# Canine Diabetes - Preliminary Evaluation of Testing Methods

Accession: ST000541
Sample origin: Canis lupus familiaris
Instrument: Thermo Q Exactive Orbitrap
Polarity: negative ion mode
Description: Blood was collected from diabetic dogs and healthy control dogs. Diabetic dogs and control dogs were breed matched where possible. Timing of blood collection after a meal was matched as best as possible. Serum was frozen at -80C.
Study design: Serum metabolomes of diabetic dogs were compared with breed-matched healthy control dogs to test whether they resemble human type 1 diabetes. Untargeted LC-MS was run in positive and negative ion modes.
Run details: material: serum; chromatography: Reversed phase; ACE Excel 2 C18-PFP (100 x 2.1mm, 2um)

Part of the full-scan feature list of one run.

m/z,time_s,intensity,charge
92.0250,418,2.0e5,1
92.0067,418,1.7e5,-
158.0822,420,5.9e5,1
188.9131,420,9.1e4,-
279.0985,420,4.7e5,1
284.0601,421,7.7e4,-
92.0250,421,1.9e5,-
240.9279,421,9.5e4,-
188.9863,422,1.9e5,-
92.0066,422,1.7e5,-
151.0261,422,1.0e5,-
221.0679,422,9.6e4,-
146.9466,422,1.1e5,-
310.1156,422,1.8e5,1
167.0326,423,1.5e5,-
92.0067,423,1.7e5,-
213.0381,423,8.5e4,-
92.0250,424,1.8e5,-
74.0239,424,1.1e5,-
212.1291,424,1.1e5,-
258.1346,424,1.0e5,-
244.0380,424,2.0e5,1
266.0201,424,1.8e5,1
338.0195,424,1.6e5,1
230.0432,424,1.5e5,1
320.0387,424,1.4e5,1
292.0136,424,1.0e5,-
298.0308,424,7.2e4,-
92.0067,425,1.9e5,-
417.1305,425,1.7e5,1
74.0239,425,1.1e5,-
130.0874,425,2.4e5,1
275.0885,425,2.4e5,-
307.1034,425,1.9e5,1
226.0697,426,5.4e5,1
116.0717,426,3.5e5,1
288.0400,426,1.6e5,1
216.0409,426,1.2e5,-
294.0573,426,9.1e4,-
194.0579,426,8.5e4,-
227.1037,426,1.2e5,-
233.0124,427,2.7e5,1
354.1195,427,2.7e5,1
303.0720,428,8.5e4,-
92.0250,428,1.8e5,-
176.0750,428,1.1e5,1
165.0227,429,1.7e5,1
281.1118,430,1.0e5,-
251.1135,431,1.1e5,-
140.0466,431,9.7e4,-
134.0361,431,8.7e4,-
124.0517,431,8.2e4,-
234.0805,431,3.4e5,1
122.0361,431,1.9e5,-
202.1085,431,9.7e4,-
229.1556,432,1.5e5,-
233.0124,432,2.9e5,1
92.0067,432,1.9e5,-
245.1141,433,1.7e5,1
301.9953,433,8.0e4,-
189.0770,433,7.8e4,-
219.0872,434,3.9e5,1
79.9564,434,1.6e5,-
157.0506,434,1.5e5,-
274.9763,434,3.6e5,1
328.9947,434,3.1e5,1
352.9924,434,2.5e5,1
92.0067,434,2.0e5,-
457.0245,434,4.7e5,1
137.0600,434,4.0e5,1
346.9754,434,3.9e5,1
79.9565,434,1.9e5,-
480.1004,434,1.1e5,1
435.0423,434,1.1e5,1
313.0567,434,9.7e4,1
261.0074,434,1.8e5,1
414.9629,434,1.0e5,-
144.0666,435,4.4e5,1
215.0017,435,8.6e4,-
200.9859,435,1.1e5,-
223.7982,435,7.5e4,-
248.0958,435,7.2e4,1
180.9235,435,8.1e4,-
136.8629,436,5.2e5,-
171.0663,436,2.1e5,-
92.0250,436,1.6e5,-
205.0728,436,9.5e4,-
373.0924,436,1.5e5,1
114.9362,436,1.1e5,-
125.0218,436,8.7e4,-
324.0725,436,7.6e4,1
123.9022,437,2.5e5,-
125.8999,437,1.6e5,-
130.0874,438,3.1e5,1
242.1398,438,9.5e4,1
99.0449,439,1.5e5,-
187.0613,439,1.4e5,-
143.0714,439,1.2e5,-
143.0350,439,1.1e5,-
92.0250,439,1.6e5,-
153.0557,439,1.4e5,-
252.0876,440,1.4e5,1
281.1118,440,4.1e5,1
128.0354,440,1.5e5,-
349.1252,440,1.5e5,1
92.0250,440,1.5e5,-
343.0822,440,1.0e5,-
216.9812,441,8.5e4,-
155.0714,441,4.5e5,1
136.0517,441,1.5e5,-
169.0507,442,1.3e5,-
92.0250,442,1.4e5,-
302.1009,443,2.2e5,1
270.0901,443,7.3e4,-
324.0723,443,9.4e4,1
216.0878,443,8.5e4,-
364.0712,443,7.1e4,-
212.0023,443,1.4e5,1
365.1354,445,8.3e4,-
186.0771,445,2.1e5,-
200.0927,445,7.3e4,-
184.0363,445,1.6e5,-
189.0114,445,1.4e5,-
115.0765,445,1.3e5,-
247.0280,445,1.1e5,-
219.0874,445,9.0e4,-
343.0709,445,8.8e4,-
241.0846,446,1.9e5,1
113.0608,446,1.3e5,-
274.9861,446,1.0e5,1
248.9847,446,9.6e4,-
373.1110,446,7.6e4,1
281.1005,446,3.3e5,1
217.0176,446,3.0e5,1
327.0009,446,1.5e5,-
85.0653,446,7.6e4,-
187.0143,446,4.0e5,1
265.0304,446,2.8e5,-
176.0644,446,2.2e5,1
329.1218,446,1.4e5,1
214.0333,446,9.4e4,-
241.0329,446,8.9e4,-
254.9286,446,7.7e4,-
110.0247,446,1.1e5,-
274.0391,446,9.7e4,-
295.1398,447,9.4e4,-
170.8710,447,8.4e4,-
224.1039,447,9.4e4,-
204.9810,447,2.8e5,1
84.0086,447,2.5e5,-
145.0507,447,3.3e5,1
258.0439,447,2.4e5,1
151.0400,447,2.0e5,-
221.0931,448,7.4e4,-
299.0706,448,1.5e5,1
311.0084,448,1.4e5,1
249.0379,448,5.9e5,1
239.0092,448,1.4e5,1
317.0253,448,7.8e4,-
230.1032,449,3.2e5,1
92.0067,449,2.0e5,-
202.1085,449,1.4e5,-
146.9386,449,3.1e5,-
213.0702,450,1.3e5,1
175.9594,450,1.4e5,-
180.8997,451,8.4e4,-
164.9272,451,5.0e5,1
411.1268,452,1.4e5,1
242.0498,452,1.2e5,-
232.9145,452,8.1e4,-
96.9693,452,4.4e5,-
145.0508,452,2.7e5,1
208.0617,452,2.0e5,-
158.9786,452,1.6e5,-
92.0250,452,1.3e5,-
252.9788,452,1.3e5,-
304.9140,452,1.2e5,-
310.9309,452,8.8e4,-
234.9740,453,1.2e5,1
242.9433,453,4.6e5,1
245.9899,453,3.8e5,1
157.0506,454,3.6e5,1
172.0980,454,1.2e5,-
283.0137,454,1.1e5,1
169.0507,454,8.0e4,-
177.0533,454,4.3e5,1
167.0245,454,1.1e5,-
208.1343,454,7.2e4,-
245.0407,454,7.1e4,-
254.1398,454,1.3e5,1
222.0771,455,5.6e5,1
109.0407,455,2.0e5,1
199.0589,455,1.2e5,-
318.0768,455,1.1e5,1
248.0962,455,9.4e4,1
245.1029,455,7.7e4,-
190.9285,456,4.4e5,1
188.0929,456,2.2e5,1
178.9490,456,9.3e4,-
311.0746,456,8.2e4,-
175.0975,456,7.7e4,-
227.1038,456,3.3e5,1
248.9604,456,1.2e5,-
224.0541,456,7.8e4,-
292.0416,456,7.2e4,-
170.0823,457,2.8e5,1
259.9691,457,2.2e5,-
145.0508,457,2.3e5,-
164.0466,457,7.6e4,-
220.9395,457,4.0e5,-
251.0182,457,1.6e5,2
336.0594,457,1.5e5,1
205.0954,457,1.5e5,-
252.1068,457,1.3e5,-
116.0353,457,1.3e5,-
435.1923,457,1.0e5,1
652.2286,457,1.0e5,1
342.0761,457,7.2e4,-
249.0880,458,5.9e5,1
239.0593,458,4.1e5,1
133.0143,458,3.9e5,-
116.0503,458,2.5e5,-
175.0614,458,2.3e5,-
243.0330,458,2.3e5,1
494.1439,458,2.1e5,1
152.0466,458,2.0e5,-
413.2099,458,1.8e5,1
132.9951,458,1.7e5,-
334.0441,458,1.1e5,-
242.0781,458,1.1e5,-
264.0603,458,1.1e5,-
219.0775,458,1.0e5,-
358.1874,458,8.0e4,-
293.1143,458,7.9e4,-
94.9805,458,7.6e4,-
210.9722,458,7.2e4,-
491.1251,458,5.0e5,1
165.0193,458,3.8e5,1
497.1409,458,2.3e5,1
649.2094,458,1.4e5,1
187.0613,458,1.3e5,-
201.0671,458,1.3e5,-
225.0626,458,1.1e5,-
258.0446,458,1.1e5,-
655.2255,458,9.4e4,1
82.9715,458,9.1e4,-
500.1604,458,8.5e4,1
323.0414,458,7.2e4,-
118.9986,458,8.6e4,-
74.0240,458,7.5e4,-
261.0411,458,5.3e5,1
216.9813,458,1.7e5,-
117.0193,458,8.6e4,-
339.0573,459,3.1e5,1
175.0249,459,1.7e5,-
136.0402,459,1.6e5,-
113.0243,459,1.3e5,-
339.1659,459,1.0e5,-
259.1187,459,7.6e4,-
130.0874,459,6.4e5,1
209.0696,459,1.2e5,-
349.0127,459,1.2e5,1
380.0604,459,1.2e5,1
258.0982,459,9.4e4,-
228.0882,459,7.8e4,-
97.0041,459,1.7e5,-
323.0118,459,9.3e4,-
401.0277,459,1.1e5,-
246.1135,459,8.0e4,-
215.0327,459,7.7e4,-
202.0720,460,8.5e4,-
173.0819,460,4.7e5,1
115.0400,460,1.0e5,-
92.0250,460,1.4e5,-
152.9786,461,1.9e5,-
317.9931,461,9.7e4,1
245.9939,461,8.5e4,1
144.0455,461,5.0e5,-
256.0227,461,3.1e5,1
172.0405,461,2.3e5,1
190.0510,461,1.7e5,-
245.1030,461,8.7e4,-
226.0277,461,7.1e4,-
223.1087,462,1.0e5,1
259.1081,462,7.7e4,1
127.0402,462,9.3e4,-
138.0561,463,3.1e5,1
182.0459,463,1.6e5,-
184.0615,463,1.6e5,-
249.0880,464,5.3e5,1
89.0240,464,2.4e5,-
172.0980,465,3.9e5,1
292.0861,465,2.1e5,1
231.9920,465,9.2e4,1
315.0964,465,1.1e5,1
212.0023,465,3.9e5,1
348.1298,465,2.0e5,1
155.0714,466,6.1e5,1
198.9363,466,8.7e4,-
85.0290,466,8.2e4,-
92.0250,467,1.4e5,-
318.0651,467,9.3e4,1
261.0290,468,2.2e5,1
267.0461,468,7.9e4,-
189.0300,469,1.9e5,-
235.0257,469,1.4e5,1
173.0931,469,5.1e5,1
130.0874,469,4.6e5,-
92.0067,469,2.0e5,-
106.0409,470,3.2e5,-
211.0610,470,1.4e5,1
202.0721,470,1.4e5,-
241.1082,471,1.5e5,1
195.0662,472,3.3e5,1
226.0697,473,1.5e5,1
183.0662,473,1.2e5,-
92.0250,473,1.4e5,-
233.1030,474,8.5e4,-
232.9145,474,9.3e4,-
229.9586,474,3.3e5,-
229.0174,475,1.8e5,1
206.0458,475,8.8e4,-
137.0244,475,2.6e5,-
178.0509,476,1.4e5,-
268.0649,476,1.0e5,1
127.0765,476,8.8e4,-
171.0664,476,7.3e4,-
263.1035,477,5.8e5,1
261.0075,477,9.9e4,1
248.0961,478,2.2e5,1
190.0907,478,1.6e5,1
186.0561,478,1.4e5,-
245.1293,478,8.1e4,-
230.9960,479,1.1e5,-
333.0286,479,9.5e4,1
251.0004,479,8.5e4,-
421.1362,479,7.7e4,-
261.0290,479,5.8e5,1
189.0299,479,4.8e5,1
285.1319,479,3.4e5,1
267.0460,479,2.5e5,1
216.0487,479,1.6e5,-
329.0166,479,1.4e5,1
377.1462,479,1.1e5,1
243.0484,479,7.2e4,-
85.0653,480,1.3e5,-
125.0609,480,1.3e5,1
169.0507,480,1.6e5,-
187.0070,481,1.9e5,1
92.0250,481,1.2e5,-
273.0913,482,2.0e5,1
275.0231,482,3.0e5,1
227.0857,482,1.8e5,1
164.8361,482,1.5e5,-
164.0718,482,1.5e5,1
276.1240,482,7.4e4,1
160.8421,482,5.2e5,1
267.0872,483,1.8e5,1
345.2029,483,8.2e4,-
130.0874,483,4.9e5,1
302.0557,483,3.2e5,1
308.0746,483,3.2e5,1
230.0563,483,2.9e5,1
167.0348,483,1.6e5,-
208.0744,483,1.6e5,-
367.1844,483,1.2e5,1
370.0429,483,9.3e4,1
195.0661,483,8.9e4,-
203.0925,483,7.8e4,1
257.0755,483,1.2e5,-
317.0335,483,1.2e5,-
157.0871,483,7.2e4,-
125.0609,484,8.4e4,-
169.0508,484,8.9e4,-
248.9603,485,1.4e5,-
273.1243,485,5.1e5,1
206.1013,485,1.9e5,1
341.1115,485,1.4e5,1
276.1431,485,1.0e5,1
190.0907,486,8.6e4,-
288.0401,486,8.0e4,-
226.0697,486,3.9e5,1
216.0405,486,1.1e5,-
267.0873,486,1.0e5,1
283.0696,486,4.9e5,1
345.0402,486,1.5e5,1
286.0888,486,1.2e5,1
251.0592,486,1.1e5,1
234.1169,486,8.0e4,-
261.0876,486,7.9e4,1
333.0286,487,1.2e5,-
171.0664,487,1.2e5,-
127.0765,487,1.1e5,-
351.0569,487,9.7e4,-
216.1240,487,1.1e5,-
257.0489,487,8.7e4,1
230.9557,487,7.6e4,-
203.0925,487,1.6e5,1
164.9570,487,1.2e5,-
129.9758,487,1.0e5,-
